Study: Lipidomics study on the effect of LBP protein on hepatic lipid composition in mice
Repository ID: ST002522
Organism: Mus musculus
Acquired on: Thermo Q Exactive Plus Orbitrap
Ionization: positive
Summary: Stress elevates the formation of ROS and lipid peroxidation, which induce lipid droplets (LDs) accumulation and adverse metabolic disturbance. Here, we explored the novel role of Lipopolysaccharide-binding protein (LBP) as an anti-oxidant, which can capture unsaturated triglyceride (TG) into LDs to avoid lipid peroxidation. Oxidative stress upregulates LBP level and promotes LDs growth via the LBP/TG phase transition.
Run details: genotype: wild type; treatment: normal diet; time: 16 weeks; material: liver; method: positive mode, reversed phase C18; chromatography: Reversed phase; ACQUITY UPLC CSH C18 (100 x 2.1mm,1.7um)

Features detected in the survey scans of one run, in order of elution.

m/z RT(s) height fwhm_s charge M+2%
482.9562 869 6.9e5 7 2 -
964.9052 869 2.4e5 6 - -
647.5624 872 6.2e5 8 1 -
663.5364 872 1.5e5 8 1 -
218.9209 873 7.6e4 105 - -
662.7580 875 1.7e5 6 - -
1007.2948 876 1.5e6 7 1 89
1022.3092 876 6.4e5 7 1 77
1021.3104 876 4.6e5 7 - -
308.8597 876 1.2e5 252 - -
342.3381 876 1.1e5 16 - -
269.2269 879 2.0e5 8 - -
909.7199 880 1.2e5 10 1 -
695.5411 887 1.4e5 8 1 -
721.5813 888 3.2e5 10 1 -
690.5846 888 3.2e5 8 1 -
699.5994 888 3.1e5 8 1 -
711.5148 888 1.2e5 8 - -
718.6191 888 1.0e5 7 - -
800.7199 888 9.6e4 6 - -
688.6040 890 5.0e5 7 1 -
737.7532 890 2.3e5 6 - -
751.7689 890 2.2e5 7 - -
550.5945 890 8.1e4 7 - -
736.6486 891 1.1e5 7 - -
902.8203 894 2.9e5 7 - -
880.7517 894 2.2e5 17 - -
907.7816 894 2.0e5 14 1 -
906.7807 894 1.8e5 12 - -
849.7777 894 1.3e5 11 - -
853.7318 894 1.2e5 11 - -
877.7320 894 9.1e4 19 - -
911.7353 895 1.3e5 14 - -
817.6148 897 1.1e6 7 1 -
812.6597 897 8.7e5 7 1 19
840.6920 897 2.5e5 7 - -
833.5888 897 2.4e5 7 - -
684.6168 897 1.3e5 10 1 -
689.5730 897 9.9e4 5 - -
795.6331 898 3.1e5 7 - -
710.6330 899 8.4e4 22 - -
909.7215 901 9.7e4 8 - -
937.7525 901 9.3e4 14 - -
686.6467 905 1.9e5 14 - -
664.6640 905 1.1e5 12 - -
269.2275 908 1.4e6 7 1 -
652.6638 908 1.7e5 6 - -
1081.3142 909 1.1e6 7 1 95
1097.3279 909 5.7e5 6 1 -
1096.3285 909 5.1e5 6 - -
1095.3298 909 3.7e5 6 - -
216.9239 910 2.3e5 109 - -
972.7758 912 3.0e5 7 1 -
977.7317 912 2.3e5 6 - -
476.3607 912 8.5e4 166 - -
342.3381 912 7.7e4 40 - -
441.3000 913 7.4e4 169 - -
875.7935 916 3.0e5 7 - -
413.2681 916 2.1e5 254 - -
877.7303 916 1.1e5 14 - -
522.5636 917 1.0e6 5 1 -
985.7157 920 7.0e5 7 1 -
1001.6900 920 2.8e5 6 - -
893.7258 920 2.1e5 18 1 -
888.7690 920 8.4e4 19 - -
876.8052 921 1.2e6 7 1 -
874.7896 921 9.5e5 6 1 -
1440.9976 921 6.7e5 10 1 37
980.7605 921 4.1e5 6 1 -
902.8209 921 4.1e5 8 1 -
1445.9512 921 3.8e5 7 1 43
573.4908 921 3.0e5 11 1 -
510.5635 921 3.0e5 6 - -
848.7743 921 2.8e5 16 1 -
758.5733 921 2.7e5 8 - -
900.8052 921 2.4e5 15 - -
963.7336 921 2.2e5 6 1 -
760.5880 921 2.0e5 8 - -
978.7356 921 1.6e5 12 - -
1423.9712 921 1.6e5 8 1 50
1022.7867 921 1.3e5 7 - -
1489.9201 921 1.1e5 6 - -
518.3736 921 8.2e4 171 - -
908.7897 921 7.9e4 10 - -
904.8358 923 2.3e5 10 1 -
1008.7883 923 1.4e5 8 - -
436.3441 923 8.4e4 75 - -
909.7957 923 7.4e4 12 - -
690.7888 924 7.1e5 7 1 -
1449.9857 926 1.3e6 7 1 46
1493.9483 926 8.2e5 7 1 44
1515.9318 926 4.1e5 7 1 48
365.1070 926 4.1e5 137 - -
1487.9370 926 1.6e5 5 - -
1496.0496 926 1.4e5 7 - -
838.7525 926 1.2e5 8 - -
1509.9177 926 1.2e5 5 1 -
228.2697 926 1.2e5 56 - -
843.7090 926 1.2e5 16 - -
639.5000 926 1.0e5 8 - -
942.7593 926 7.7e4 7 - -
712.6484 927 1.5e5 21 - -
717.6033 927 9.1e4 8 - -
738.6645 928 2.5e5 8 1 -
692.6017 928 2.3e5 7 1 -
743.6203 928 1.9e5 5 - -
897.7521 928 1.3e5 21 - -
634.5442 928 1.1e5 16 - -
666.5866 930 2.0e5 6 - -
1493.0285 931 3.4e5 8 1 57
1497.9816 931 2.1e5 7 1 48
625.5228 931 1.6e5 7 - -
764.6803 931 1.3e5 10 - -
769.6363 931 1.2e5 6 - -
399.3487 931 7.4e4 152 - -
287.2424 934 7.9e4 231 - -
244.1920 934 7.4e4 85 - -
1155.3331 935 1.1e6 5 1 -
1170.3475 935 6.0e5 5 1 78
895.7427 935 2.6e5 19 1 -
890.7845 935 1.6e5 26 1 -
261.1328 935 8.0e4 11 - -
297.1709 935 7.9e4 298 - -
658.5146 935 7.3e4 123 - -
921.7607 937 1.6e5 28 1 -
869.7253 937 1.2e5 11 - -
816.7122 937 8.4e4 7 - -
843.7078 938 3.4e5 7 1 32
838.7536 938 2.2e5 7 - -
600.5237 938 1.6e5 8 - -
864.7685 938 8.9e4 5 - -
440.8712 939 8.1e4 35 - -
968.7755 941 1.5e5 6 1 -
1447.9666 942 2.5e5 8 1 -
1425.9862 942 1.1e5 7 1 -
1443.0123 944 4.1e5 8 1 38
573.4913 944 1.6e5 11 - -
842.7282 944 1.1e5 8 - -
601.5226 945 1.4e6 7 1 10
1473.9822 945 1.3e6 7 1 42
1452.0009 945 7.9e5 7 1 41
1495.9621 945 5.6e5 7 1 42
868.7432 945 3.4e5 18 - -
892.7434 945 2.5e5 7 1 -
918.7592 946 6.2e5 8 1 37
1517.9488 946 2.8e5 8 1 50
901.7656 946 7.8e4 15 - -
544.4238 946 7.7e4 204 - -
251.2381 946 7.5e4 179 - -
923.7146 948 5.1e5 8 1 -
1495.0435 948 4.2e5 8 1 43
1499.9970 948 2.1e5 8 1 50
627.5392 948 2.0e5 7 - -
939.6881 948 1.5e5 11 - -
950.8751 948 8.4e4 19 - -
518.3731 948 7.8e4 21 - -
908.8108 949 1.7e5 12 - -
907.8125 949 1.3e5 18 - -
944.7746 950 7.3e5 7 1 -
949.7303 950 6.5e5 7 1 -
965.7044 950 2.3e5 6 - -
972.8060 950 1.6e5 6 - -
769.5995 952 8.6e4 10 - -
1230.3528 955 9.4e5 5 1 71
871.7406 955 8.8e5 14 1 21
1229.3510 955 7.4e5 5 - -
866.7844 955 6.1e5 22 1 17
1244.3655 955 5.1e5 5 - -
970.7861 955 1.2e5 5 1 -
975.7435 955 1.0e5 5 - -
550.5947 956 9.3e5 5 1 -
873.6965 956 2.2e5 18 1 43
887.7145 956 1.2e5 22 - -
924.7836 956 1.2e5 21 - -
936.8603 956 1.1e5 18 - -
869.7482 957 1.9e5 8 - -
842.7279 957 9.9e4 7 - -
446.3498 957 8.1e4 220 - -
740.6801 959 4.0e5 7 1 -
745.6352 959 2.7e5 6 1 -
345.9404 959 7.9e4 32 - -
766.6959 960 2.7e5 10 1 -
771.6513 960 2.0e5 7 - -
302.3064 960 8.3e4 44 - -
584.4768 960 7.6e4 8 - -
927.7320 961 4.0e5 15 1 22
792.7115 961 2.9e5 8 1 -
797.6671 961 2.0e5 10 1 -
1471.0433 963 1.0e6 6 1 39
601.5228 963 8.8e5 8 1 13
818.7272 963 8.0e5 7 1 21
823.6825 963 5.0e5 7 1 -
1475.9974 963 5.0e5 7 1 41
1454.0158 963 2.4e5 7 1 -
1445.0282 963 2.4e5 8 1 47
1497.9722 963 2.0e5 7 1 43
1449.9817 963 1.7e5 8 1 -
1519.9618 963 1.5e5 7 - -
901.7728 963 1.5e5 22 - -
894.7586 964 9.0e5 18 - -
899.7137 964 7.6e5 17 - -
894.8150 964 5.4e5 10 1 21
899.7715 964 5.4e5 6 - -
1498.0743 964 1.5e5 5 - -
874.7397 964 8.5e4 88 - -
915.7438 964 8.3e4 19 - -
928.8349 964 8.0e4 7 - -
844.7430 966 1.4e6 10 1 25
849.6984 966 1.1e6 10 1 19
694.6171 966 8.4e5 5 1 15
944.7744 966 7.3e5 5 1 -
949.7302 966 5.7e5 5 1 -
866.7835 966 4.6e5 5 - -
970.7900 966 3.7e5 5 1 -
897.7606 966 3.0e5 6 - -
722.6494 966 2.7e5 5 - -
699.5715 966 2.4e5 5 - -
892.7993 966 2.3e5 8 1 -
865.6723 966 2.0e5 10 1 -
573.9026 966 1.3e5 22 - -
916.6910 966 1.1e5 14 - -
715.5472 966 1.0e5 5 - -
211.0974 966 8.1e4 24 - -
907.7731 966 7.7e4 17 - -
891.6876 968 4.8e5 12 1 -
940.8372 968 1.2e5 8 - -
900.8063 968 8.4e4 7 - -
1304.3718 970 8.2e5 6 1 93
895.7624 970 6.4e5 17 - -
1318.3847 970 4.9e5 6 1 -
900.7171 970 4.4e5 18 - -
954.8508 970 1.4e5 14 1 -
301.5431 970 1.3e5 13 - -
432.2823 970 1.0e5 108 - -
261.0670 970 8.0e4 168 - -
218.9207 970 7.9e4 58 - -
265.1446 970 7.4e4 265 - -
360.2757 971 8.1e4 28 - -
424.8986 971 7.8e4 28 - -
639.5789 973 8.5e4 14 - -
219.1754 973 8.3e4 19 - -
214.1811 973 7.8e4 22 - -
941.7036 974 1.1e6 6 1 33
561.5603 974 1.1e6 4 - -
967.7193 974 4.3e5 6 1 39
974.8205 974 3.6e5 7 1 -
973.8068 974 1.7e5 17 - -
908.7762 974 1.3e5 15 - -
213.1496 974 9.9e4 316 - -
312.2629 974 7.3e4 47 - -
750.5624 975 3.2e5 112 - -
732.8353 975 2.1e5 10 - -
744.8356 975 1.6e5 6 - -
228.2333 975 1.1e5 367 - -
584.4761 975 8.9e4 19 - -
282.2520 975 7.3e4 59 - -
832.7421 977 1.9e5 7 1 -
837.6975 977 1.1e5 8 - -
806.7265 977 9.6e4 8 - -
863.7139 978 2.5e5 7 - -
1447.0406 978 1.4e5 8 1 -
1451.9973 978 1.2e5 7 - -
225.1860 978 8.3e4 232 - -
929.7479 980 9.8e5 14 1 20
900.7718 980 4.3e5 7 - -
859.7648 980 3.5e5 14 1 -
771.6148 980 3.2e5 6 1 -
745.5987 980 2.0e5 7 - -
889.7297 980 1.3e5 5 - -
884.7782 981 3.9e5 36 - -
952.8213 981 2.6e5 12 1 -
956.7654 981 1.3e5 11 - -
917.7032 984 1.0e6 5 1 30
943.7184 984 5.3e5 7 1 -
980.8682 984 2.6e5 4 - -
331.1618 984 1.9e5 89 - -
399.3275 984 1.5e5 131 - -
388.2558 984 1.3e5 124 - -
540.4494 984 1.3e5 93 - -
254.2489 984 8.3e4 53 - -
264.2415 984 8.3e4 200 - -
264.1971 984 8.1e4 317 - -
544.4232 984 8.0e4 26 - -
796.7398 985 1.5e6 6 1 -
313.2386 985 3.7e5 390 - -
838.7893 985 3.1e5 6 - -
523.4744 985 1.7e5 6 - -
239.1653 985 1.3e5 374 - -
474.3447 985 7.3e4 14 - -
841.6723 986 3.5e5 6 1 -
277.9113 986 1.3e5 80 - -
221.1547 986 1.2e5 187 - -
572.4910 986 1.1e5 250 - -
222.1497 986 9.5e4 9 - -
315.2544 986 8.2e4 242 - -
280.1637 986 8.0e4 238 - -
930.8515 988 6.5e5 7 1 -
916.8371 988 5.7e5 7 1 -
211.6862 988 2.0e5 7 - -
818.7262 988 2.0e5 10 - -
890.8209 988 1.8e5 7 1 -
283.2643 988 1.6e5 134 - -
910.6694 988 1.5e5 14 - -
549.4899 988 1.3e5 7 - -
298.2752 988 1.2e5 167 - -
295.2644 988 1.2e5 198 - -
331.2855 988 1.1e5 97 - -
279.1967 988 1.0e5 253 - -
260.1503 988 9.6e4 54 - -
205.0868 988 8.5e4 22 - -
249.1497 988 8.4e4 250 - -
1707.4563 989 2.5e5 6 - -
575.5056 989 2.5e5 10 - -
546.4030 989 2.0e5 187 - -
512.4182 989 1.7e5 111 - -
207.1389 989 1.4e5 50 - -
242.1216 989 1.3e5 46 - -
265.0046 989 1.1e5 115 - -
237.0840 989 1.0e5 111 - -
221.1183 989 1.0e5 152 - -
344.2294 989 9.7e4 130 - -
500.3972 989 9.6e4 136 - -
300.2628 989 9.3e4 104 - -
370.3329 989 9.1e4 54 - -
228.2695 989 8.8e4 24 - -
202.1081 989 8.5e4 15 - -
919.7186 991 1.2e6 7 1 35
968.8675 991 6.4e5 6 1 -
982.8830 991 5.9e5 7 1 23
218.1898 991 4.9e5 6 - -
1732.4672 991 3.9e5 6 - -
935.6879 991 3.6e5 6 1 -
913.8006 991 3.6e5 6 - -
218.4407 991 3.1e5 6 - -
219.4286 991 2.2e5 6 - -
751.5656 991 1.7e5 82 - -
613.1861 991 1.7e5 375 - -
243.0205 991 1.5e5 189 - -
344.2809 991 1.3e5 370 - -
297.2074 991 1.3e5 374 - -
325.2023 991 1.3e5 220 - -
233.1911 991 1.3e5 371 - -
351.2544 991 9.7e4 354 - -
253.2536 991 9.4e4 118 - -
327.2905 991 8.7e4 45 - -
478.3913 991 8.5e4 32 - -
340.2945 991 8.4e4 20 - -
244.1916 991 8.1e4 17 - -
914.8197 992 2.5e5 17 - -
311.1275 992 2.4e5 76 - -
910.7886 992 1.9e5 13 1 -
516.4282 992 1.8e5 374 - -
369.2651 992 1.7e5 375 - -
269.2271 992 1.7e5 13 - -
496.4229 992 1.6e5 28 - -
237.1860 992 1.5e5 373 - -
397.3118 992 1.5e5 71 - -
424.3649 992 1.4e5 26 - -
556.4439 992 1.3e5 107 - -
301.5494 992 1.3e5 17 - -
397.2966 992 1.2e5 8 - -
329.3257 992 1.1e5 320 - -
204.1239 992 1.0e5 11 - -
237.1497 992 1.0e5 358 - -
307.2279 992 9.2e4 252 - -
265.1443 992 9.0e4 11 - -
415.2133 992 8.3e4 29 - -
383.2805 992 8.2e4 24 - -
358.2598 992 8.1e4 253 - -
953.7609 993 1.2e6 7 1 -
943.7190 993 1.0e6 6 1 -
976.8327 993 3.9e5 10 - -
722.6481 993 3.5e5 6 - -
992.8690 993 3.1e5 6 - -
1006.8839 993 2.5e5 6 - -
969.7344 993 2.5e5 10 1 92
380.2155 993 2.1e5 74 - -
327.2181 993 1.4e5 373 - -
369.3530 993 1.1e5 25 - -
467.3750 993 9.2e4 11 - -
974.8201 995 2.2e5 15 1 -
280.2647 995 1.5e5 374 - -
401.3431 995 1.5e5 35 - -
979.7763 995 1.4e5 13 - -
262.0514 995 1.3e5 86 - -
530.4077 995 1.1e5 29 - -
455.3899 995 9.9e4 13 - -
505.3946 995 8.5e4 10 - -
205.1232 995 8.5e4 10 - -
225.1857 995 7.4e4 13 - -
782.7268 996 7.7e5 6 1 -
787.6819 996 3.9e5 7 - -
808.7423 996 3.8e5 13 1 -
813.6981 996 2.2e5 10 - -
366.1998 996 1.3e5 123 - -
685.4389 996 8.0e4 8 - -
233.1546 996 8.0e4 11 - -
834.7584 998 6.5e5 7 1 -
866.7846 998 4.6e5 7 1 -
839.7132 998 3.3e5 7 1 -
